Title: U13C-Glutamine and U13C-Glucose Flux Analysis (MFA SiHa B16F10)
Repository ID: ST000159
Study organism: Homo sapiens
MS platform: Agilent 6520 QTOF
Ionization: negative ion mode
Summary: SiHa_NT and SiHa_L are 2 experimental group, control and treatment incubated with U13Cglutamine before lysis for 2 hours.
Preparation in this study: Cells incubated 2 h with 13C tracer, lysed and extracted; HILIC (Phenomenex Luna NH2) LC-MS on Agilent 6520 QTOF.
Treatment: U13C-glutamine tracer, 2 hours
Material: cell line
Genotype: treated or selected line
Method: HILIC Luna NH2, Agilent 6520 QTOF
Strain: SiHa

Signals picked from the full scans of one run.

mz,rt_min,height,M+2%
331.916,9.12,1.0e3,-
132.171,9.12,9.9e2,-
203.021,9.14,1.4e3,-
304.070,9.16,1.3e3,-
330.089,9.17,1.2e3,-
768.547,9.17,1.1e3,-
1176.236,9.19,2.1e3,-
128.037,9.19,1.5e3,-
131.072,9.19,1.5e3,-
1030.012,9.19,1.4e3,-
227.203,9.19,1.3e3,-
217.117,9.19,1.1e3,-
855.975,9.19,1.0e3,-
288.069,9.22,1.3e3,-
145.170,9.22,1.2e3,-
148.071,9.24,3.0e3,-
115.021,9.24,2.1e3,-
226.008,9.24,1.0e3,-
216.067,9.26,2.8e3,-
300.038,9.26,1.6e3,-
344.085,9.26,1.6e3,-
224.011,9.27,2.2e3,-
192.998,9.29,2.4e3,-
308.084,9.29,1.3e3,-
277.070,9.29,1.1e3,-
1010.026,9.29,1.0e3,-
413.055,9.31,1.1e3,-
465.167,9.31,1.1e3,-
298.990,9.32,2.5e3,-
419.087,9.32,2.4e3,-
215.033,9.32,1.6e3,-
404.075,9.32,1.0e3,-
325.034,9.34,2.0e3,-
287.989,9.34,1.8e3,-
89.025,9.34,1.5e3,-
130.054,9.34,1.1e3,-
252.964,9.34,1.1e3,-
419.083,9.36,2.3e3,-
262.086,9.37,1.2e3,-
362.151,9.39,1.8e3,-
289.986,9.39,1.2e3,-
339.120,9.41,1.5e3,-
318.130,9.41,1.4e3,-
116.071,9.41,1.1e3,-
215.035,9.42,1.5e3,-
324.045,9.44,1.9e3,-
804.610,9.44,1.7e3,-
232.080,9.46,1.9e3,-
290.064,9.46,1.0e3,-
156.945,9.47,1.1e3,-
334.137,9.47,1.0e3,-
345.092,9.49,2.2e3,-
143.107,9.49,1.1e3,-
180.064,9.49,1.0e3,-
263.162,9.51,1.9e3,-
263.049,9.51,1.0e3,-
330.917,9.52,1.7e3,-
248.047,9.52,1.5e3,-
188.034,9.52,1.1e3,-
405.156,9.54,2.6e3,-
289.057,9.56,1.9e3,-
272.113,9.56,1.1e3,-
235.182,9.56,1.0e3,-
208.050,9.57,2.9e3,-
194.904,9.57,1.0e3,-
210.929,9.59,1.6e3,-
291.103,9.61,1.1e3,-
211.075,9.62,1.5e3,-
104.035,9.64,2.3e3,-
190.070,9.66,2.3e3,-
265.148,9.66,1.6e3,-
180.067,9.66,9.7e2,-
524.297,9.67,1.8e3,-
248.043,9.67,1.5e3,-
802.571,9.67,9.9e2,-
289.060,9.69,2.1e3,-
225.078,9.69,9.8e2,-
189.040,9.71,2.7e3,-
272.101,9.71,1.2e3,-
254.959,9.71,9.9e2,-
277.107,9.72,2.1e3,-
306.074,9.72,1.0e3,-
202.052,9.74,1.2e3,-
160.061,9.76,2.8e3,-
126.017,9.76,1.8e3,-
522.283,9.76,1.5e3,-
231.064,9.77,1.5e3,-
186.038,9.77,1.0e3,-
353.144,9.77,1.0e3,-
316.110,9.79,1.9e3,-
231.060,9.79,1.7e3,-
278.002,9.79,1.1e3,-
334.143,9.79,1.0e3,-
283.264,9.80,2.8e3,-
146.043,9.82,2.3e3,-
263.010,9.82,1.7e3,-
389.309,9.82,1.0e3,-
880.022,9.84,2.9e3,-
1176.234,9.84,2.5e3,-
997.010,9.84,2.2e3,-
1030.012,9.84,2.1e3,-
1031.977,9.84,1.4e3,-
189.038,9.86,1.6e3,-
131.046,9.86,1.5e3,-
318.148,9.87,1.2e3,-
324.075,9.89,1.5e3,-
225.085,9.89,1.1e3,-
316.109,9.90,1.3e3,-
226.089,9.92,2.4e3,-
439.170,9.92,1.8e3,-
465.171,9.92,1.7e3,-
291.103,9.92,1.1e3,-
233.924,9.92,9.7e2,-
216.086,9.94,1.9e3,-
440.162,9.94,9.6e2,-
240.086,9.95,1.4e3,-
227.201,9.97,1.8e3,-
549.181,9.97,1.1e3,-
88.041,9.99,2.9e3,-
399.057,9.99,2.6e3,-
304.065,9.99,2.1e3,-
439.163,9.99,1.8e3,-
549.173,9.99,1.2e3,-
444.203,9.99,1.1e3,-
198.955,9.99,1.1e3,-
281.100,9.99,1.0e3,-
406.157,10.02,1.1e3,-
272.099,10.04,1.1e3,-
392.291,10.05,1.4e3,-
225.087,10.05,1.1e3,-
331.266,10.07,1.6e3,-
164.039,10.07,1.4e3,-
210.927,10.10,1.7e3,-
345.109,10.10,1.3e3,-
352.159,10.10,1.0e3,-
177.041,10.12,2.2e3,-
129.038,10.12,1.4e3,-
287.142,10.14,3.0e3,-
309.109,10.14,1.3e3,-
307.015,10.15,1.4e3,-
301.998,10.15,1.2e3,-
307.019,10.17,1.7e3,-
389.308,10.19,1.0e3,-
194.937,10.20,2.1e3,-
263.005,10.22,1.7e3,-
235.181,10.22,1.3e3,-
326.960,10.24,1.4e3,-
132.064,10.24,1.0e3,-
215.044,10.25,1.6e3,-
443.130,10.27,1.5e3,-
327.026,10.27,1.2e3,-
361.189,10.27,1.0e3,-
254.906,10.30,9.8e2,-
331.265,10.32,1.5e3,-
261.057,10.35,1.6e3,-
171.138,10.35,1.1e3,-
367.241,10.35,1.0e3,-
248.045,10.37,1.3e3,-
334.142,10.37,1.1e3,-
234.923,10.37,1.1e3,-
263.006,10.39,1.5e3,-
263.044,10.39,1.1e3,-
276.049,10.39,9.7e2,-
280.135,10.40,1.6e3,-
143.107,10.40,1.1e3,-
198.955,10.42,1.0e3,-
291.104,10.42,1.0e3,-
289.060,10.44,1.9e3,-
234.920,10.44,1.1e3,-
74.026,10.45,1.9e3,-
318.147,10.45,1.3e3,-
116.035,10.47,2.1e3,-
330.920,10.49,1.0e3,-
285.046,10.50,1.8e3,-
253.019,10.50,1.4e3,-
331.267,10.52,1.5e3,-
257.925,10.52,1.1e3,-
118.051,10.52,1.0e3,-
272.115,10.55,2.4e3,-
194.939,10.55,2.3e3,-
380.904,10.55,1.0e3,-
217.084,10.60,2.3e3,-
222.100,10.60,1.8e3,-
259.921,10.62,1.0e3,-
202.051,10.62,9.6e2,-
263.006,10.64,2.2e3,-
203.067,10.64,1.2e3,-
248.043,10.64,1.2e3,-
465.169,10.64,1.1e3,-
306.072,10.64,1.1e3,-
291.098,10.64,9.9e2,-
325.028,10.67,2.1e3,-
192.069,10.67,1.6e3,-
339.034,10.67,9.6e2,-
274.127,10.69,2.6e3,-
211.070,10.69,1.5e3,-
186.973,10.70,1.4e3,-
187.072,10.72,1.7e3,-
330.914,10.72,1.1e3,-
210.929,10.74,3.1e3,-
